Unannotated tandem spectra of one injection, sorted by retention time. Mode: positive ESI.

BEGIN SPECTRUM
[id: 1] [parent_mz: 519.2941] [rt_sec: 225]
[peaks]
86.1021  24%
100.0806  7%
116.0755  68%
118.0910  67%
120.0854  67%
121.0880  8%
159.0957  17%
173.1315  9%
183.1550  8%
201.1279  9%
211.1477  100%
212.1508  16%
229.1590  45%
231.1734  65%
232.1777  7%
239.1431  50%
240.1445  8%
257.1534  21%
259.1688  23%
263.1429  70%
264.1466  13%
406.2339  12%
END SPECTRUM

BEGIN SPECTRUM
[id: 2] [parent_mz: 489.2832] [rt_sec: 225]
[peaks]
70.0715  10%
86.1019  23%
88.0818  6%
98.1018  15%
110.0760  7%
116.0750  26%
120.0854  43%
136.0799  10%
145.0654  88%
146.0683  7%
159.0969  10%
171.1542  23%
199.1482  100%
200.1482  16%
201.1269  7%
227.1425  38%
228.1436  10%
229.1221  6%
229.1569  9%
233.1688  6%
263.1434  23%
487.2195  8%
END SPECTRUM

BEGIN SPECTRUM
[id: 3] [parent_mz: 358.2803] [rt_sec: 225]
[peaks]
86.1017  100%
87.1053  7%
110.0758  6%
120.0857  12%
199.1839  37%
227.1796  5%
245.1923  11%
289.1659  24%
END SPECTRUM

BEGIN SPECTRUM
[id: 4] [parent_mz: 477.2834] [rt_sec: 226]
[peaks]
86.1019  7%
101.0758  4%
116.0753  31%
120.0855  39%
121.0885  4%
142.1269  5%
187.1481  100%
188.1509  12%
215.1426  29%
263.1426  30%
264.1453  6%
END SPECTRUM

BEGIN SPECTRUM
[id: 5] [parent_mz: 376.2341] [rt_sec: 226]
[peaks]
70.0714  19%
86.1020  39%
104.0574  6%
110.0765  8%
120.0852  100%
121.0901  5%
132.0850  4%
132.1070  4%
146.0646  6%
159.0961  5%
169.1388  5%
172.1189  17%
183.1518  6%
185.1699  16%
188.0744  12%
217.1390  28%
229.1581  36%
233.1653  7%
245.1314  8%
263.1425  48%
279.1752  8%
303.1454  25%
END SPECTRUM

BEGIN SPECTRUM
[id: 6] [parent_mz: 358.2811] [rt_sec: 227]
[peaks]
70.0716  6%
86.1013  100%
103.0566  5%
110.0756  10%
116.0753  8%
120.0842  22%
130.0680  9%
130.0900  4%
132.1065  9%
136.0792  6%
146.0643  7%
156.1107  5%
159.0927  7%
187.1108  5%
187.1472  7%
196.0660  4%
199.1833  25%
221.1109  4%
229.1591  5%
245.1911  6%
289.1647  20%
356.1992  6%
END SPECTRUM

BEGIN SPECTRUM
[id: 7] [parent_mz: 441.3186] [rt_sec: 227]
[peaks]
70.0714  19%
86.1019  22%
120.0852  56%
136.0792  12%
147.0489  17%
159.0964  8%
165.1063  9%
166.0908  13%
169.1374  12%
183.1530  13%
185.1682  18%
187.1477  11%
197.1316  9%
204.1058  10%
205.1385  8%
206.1214  35%
213.1641  8%
215.1443  12%
225.0958  17%
229.1582  100%
230.1607  10%
285.1177  9%
END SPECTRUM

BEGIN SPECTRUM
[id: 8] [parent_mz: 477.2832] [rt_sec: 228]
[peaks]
86.1016  5%
101.0758  4%
116.0753  31%
120.0854  42%
142.1275  5%
187.1481  100%
188.1508  12%
215.1426  26%
263.1425  29%
264.1462  6%
END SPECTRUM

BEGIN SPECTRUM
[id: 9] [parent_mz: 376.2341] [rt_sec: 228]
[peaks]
70.0712  13%
72.0871  6%
86.1017  15%
104.0576  6%
120.0852  100%
121.0870  6%
159.0982  5%
172.1186  13%
217.1392  19%
219.1521  11%
229.1581  17%
263.1419  30%
264.1474  4%
279.1743  9%
303.1432  4%
END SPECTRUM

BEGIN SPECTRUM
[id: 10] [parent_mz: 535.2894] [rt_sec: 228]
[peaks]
86.1017  21%
112.0803  10%
116.0753  56%
120.0851  56%
121.0882  7%
130.0910  14%
132.0701  56%
136.0806  7%
159.0918  7%
225.1632  52%
227.1418  5%
243.1738  14%
245.1527  100%
246.1556  15%
253.1580  28%
254.1623  5%
263.1422  81%
264.1454  16%
271.1690  5%
273.1475  41%
274.1508  7%
533.2629  6%
END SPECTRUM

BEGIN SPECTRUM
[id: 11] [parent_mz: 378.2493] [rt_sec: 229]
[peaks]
70.0714  8%
72.0872  12%
86.1020  21%
120.0855  100%
121.0887  12%
166.0905  5%
172.1199  9%
185.1693  12%
217.1390  10%
219.1526  9%
229.1572  8%
263.1420  9%
279.1740  9%
END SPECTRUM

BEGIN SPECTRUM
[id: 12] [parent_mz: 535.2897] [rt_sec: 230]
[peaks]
86.0650  6%
86.1015  19%
112.0812  12%
116.0752  55%
120.0854  56%
130.0910  17%
132.0701  70%
133.0738  6%
136.0805  8%
225.1634  49%
226.1669  9%
227.1423  6%
243.1731  15%
245.1529  100%
246.1565  16%
253.1581  26%
263.1423  86%
264.1466  15%
271.1702  8%
273.1480  47%
279.1349  6%
533.2593  8%
END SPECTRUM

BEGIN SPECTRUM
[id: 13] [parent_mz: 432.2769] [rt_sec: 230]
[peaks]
70.0719  11%
84.0863  10%
86.1018  42%
120.0847  33%
130.0706  16%
130.0899  19%
136.0802  100%
147.1176  23%
159.0963  44%
170.0651  11%
173.1331  14%
187.1127  28%
215.1070  19%
216.1269  11%
249.1604  14%
255.1170  10%
260.1993  15%
263.1450  21%
273.1271  55%
279.1005  37%
328.1912  10%
378.1681  12%
END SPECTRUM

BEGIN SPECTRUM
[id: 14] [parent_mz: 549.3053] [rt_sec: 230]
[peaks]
86.1016  9%
100.0805  14%
116.0755  32%
120.0853  27%
144.1064  7%
146.0855  100%
147.0898  8%
239.1792  41%
240.1823  4%
241.1593  6%
257.1899  5%
259.1690  74%
260.1728  13%
263.1425  54%
264.1456  10%
267.1740  15%
287.1634  37%
288.1672  5%
414.2410  4%
434.2315  5%
END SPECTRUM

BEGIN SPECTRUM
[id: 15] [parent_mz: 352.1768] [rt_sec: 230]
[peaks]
86.1021  6%
110.0765  13%
120.0848  26%
130.0706  23%
132.0844  30%
133.1053  6%
136.0794  8%
137.0604  6%
142.0687  9%
144.0858  30%
146.0637  11%
159.0962  100%
160.0994  8%
164.0767  5%
170.0632  16%
188.0772  6%
196.1013  15%
318.2483  5%
323.1222  7%
335.1443  6%
341.1297  8%
350.2361  14%
END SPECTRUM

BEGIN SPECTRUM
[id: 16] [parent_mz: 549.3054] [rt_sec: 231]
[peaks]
86.1019  9%
100.0806  14%
116.0753  32%
120.0854  24%
144.1058  5%
146.0856  100%
147.0892  8%
159.0967  5%
239.1793  31%
240.1826  4%
241.1576  5%
259.1686  75%
260.1715  10%
263.1426  47%
264.1457  8%
267.1735  12%
287.1636  35%
288.1676  6%
434.2292  5%
END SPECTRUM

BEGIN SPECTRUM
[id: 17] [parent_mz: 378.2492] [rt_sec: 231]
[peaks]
70.0717  5%
72.0866  7%
86.1025  31%
103.0591  5%
110.0754  8%
120.0853  100%
121.0876  8%
121.1061  7%
130.0689  5%
132.0847  9%
159.0967  7%
166.0892  10%
170.0664  8%
171.0671  7%
172.1194  9%
180.1068  6%
185.1688  19%
217.1381  10%
219.1525  10%
229.1566  18%
263.1422  10%
279.1730  8%
END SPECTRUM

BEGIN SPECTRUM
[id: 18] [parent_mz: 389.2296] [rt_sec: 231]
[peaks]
86.1026  7%
99.0602  28%
110.0773  9%
120.0853  13%
130.0703  24%
132.0852  52%
133.0888  6%
136.0816  5%
144.0854  27%
158.0895  11%
159.0965  100%
160.0979  11%
169.0775  7%
170.0643  23%
180.1051  15%
185.1107  13%
187.0908  45%
188.0769  6%
230.1325  42%
258.1236  6%
301.1580  15%
318.1857  6%
END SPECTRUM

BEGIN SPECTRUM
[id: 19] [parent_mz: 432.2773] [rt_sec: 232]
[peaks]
70.0719  24%
86.1014  35%
110.0770  13%
120.0853  71%
130.0700  24%
132.0847  17%
136.0795  28%
143.0500  14%
143.1229  15%
159.0961  31%
170.0623  11%
177.1061  28%
180.1051  11%
183.1530  12%
228.0662  100%
229.0711  13%
229.1584  82%
230.1644  12%
263.1420  16%
273.1292  12%
274.1230  23%
391.2113  15%
END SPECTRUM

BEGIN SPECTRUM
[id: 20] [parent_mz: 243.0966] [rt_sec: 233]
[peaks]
103.0594  6%
118.0704  5%
130.0691  12%
145.0803  20%
157.0692  5%
170.0754  27%
172.0908  100%
173.0941  7%
190.1016  5%
198.0702  80%
199.0736  7%
200.0859  13%
216.0802  68%
217.0833  6%
END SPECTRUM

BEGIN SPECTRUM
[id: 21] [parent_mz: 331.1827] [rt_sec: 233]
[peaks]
137.1013  5%
241.1989  8%
251.1842  7%
259.1549  100%
259.2104  5%
260.1581  8%
269.1939  18%
287.2031  10%
END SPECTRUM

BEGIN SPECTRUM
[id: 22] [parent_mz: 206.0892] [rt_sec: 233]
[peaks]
118.0699  4%
128.0538  24%
132.0486  11%
146.0641  100%
147.0675  7%
END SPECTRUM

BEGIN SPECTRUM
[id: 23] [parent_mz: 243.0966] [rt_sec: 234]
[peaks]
118.0706  4%
130.0686  11%
145.0797  21%
170.0754  28%
172.0908  100%
173.0937  6%
190.0982  5%
198.0699  83%
199.0725  9%
200.0846  13%
216.0806  56%
217.0822  7%
END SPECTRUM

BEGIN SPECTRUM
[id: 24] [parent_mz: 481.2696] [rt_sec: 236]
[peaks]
85.0339  31%
86.1015  13%
110.0756  16%
120.0854  28%
126.0261  52%
144.1059  18%
149.1365  18%
156.0802  9%
167.1481  22%
173.1324  20%
180.1063  20%
187.1485  16%
225.1632  12%
231.1627  32%
269.1771  15%
297.1730  9%
302.1445  21%
315.1820  9%
320.1555  9%
355.2604  11%
356.2462  100%
357.2491  22%
END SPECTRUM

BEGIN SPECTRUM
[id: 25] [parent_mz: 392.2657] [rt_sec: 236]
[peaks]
86.1021  68%
95.0907  11%
107.0896  9%
119.0892  11%
120.0855  30%
130.0692  44%
132.0857  37%
142.0702  13%
144.0850  35%
147.1212  9%
156.0839  9%
159.0961  100%
160.0985  22%
170.0640  31%
180.1055  22%
188.0743  13%
199.1845  34%
245.0933  30%
246.1000  9%
269.1552  9%
279.1735  11%
377.2798  13%
END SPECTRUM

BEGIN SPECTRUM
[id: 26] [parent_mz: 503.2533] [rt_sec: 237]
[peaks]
70.0714  10%
86.1016  27%
116.0750  12%
120.0853  40%
129.1074  12%
132.0859  12%
136.0800  33%
148.0081  100%
159.0960  23%
173.1332  14%
197.1328  11%
201.1258  15%
203.0524  20%
215.1435  11%
229.1577  28%
234.1497  13%
238.0758  16%
263.1415  17%
319.1544  19%
342.1407  11%
444.1680  30%
445.1693  10%
END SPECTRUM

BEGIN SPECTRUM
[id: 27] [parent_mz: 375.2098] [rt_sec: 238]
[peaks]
120.0850  16%
170.0636  5%
303.1809  100%
304.1839  12%
END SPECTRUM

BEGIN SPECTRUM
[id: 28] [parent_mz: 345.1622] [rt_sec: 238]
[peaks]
86.1022  10%
91.0602  5%
93.0762  5%
110.0752  6%
119.0866  5%
120.0851  11%
130.0690  6%
132.0844  6%
133.1066  6%
147.1187  5%
166.0912  7%
171.1548  4%
173.1349  5%
201.0618  5%
215.1299  8%
273.1345  100%
274.1395  11%
281.0924  8%
287.1484  10%
299.1063  7%
309.0938  7%
343.1299  5%
END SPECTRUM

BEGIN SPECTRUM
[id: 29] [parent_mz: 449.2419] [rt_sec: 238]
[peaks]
70.0714  12%
86.1008  26%
120.0854  57%
130.0710  21%
132.0840  13%
143.1219  22%
157.1373  18%
159.0955  57%
166.0906  12%
170.0622  19%
171.1170  20%
173.1343  14%
180.1063  27%
185.1319  12%
187.0899  23%
191.1230  15%
227.1574  10%
272.1787  23%
279.1746  10%
377.2184  100%
378.2176  17%
449.2369  89%
END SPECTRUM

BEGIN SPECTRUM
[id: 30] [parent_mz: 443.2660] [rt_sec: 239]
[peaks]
86.1023  6%
107.0542  18%
120.0867  4%
130.1271  23%
136.0801  6%
206.1216  100%
207.1245  13%
277.1953  9%
278.1786  20%
279.1817  5%
295.2053  36%
296.2084  6%
END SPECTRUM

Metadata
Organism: Mus musculus
Mass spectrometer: impact
Material: feces
Latitude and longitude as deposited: 32.84 N, 117.26 W
Infection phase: post
Health: healthy
Method: LC-MS C18 positive ESI, maXis Impact
Time: day 24 post-infection
Extract: 50% methanol
Treatment: uninfected control
Tags: Chagas, fecal, Trypanosoma cruzi
MassIVE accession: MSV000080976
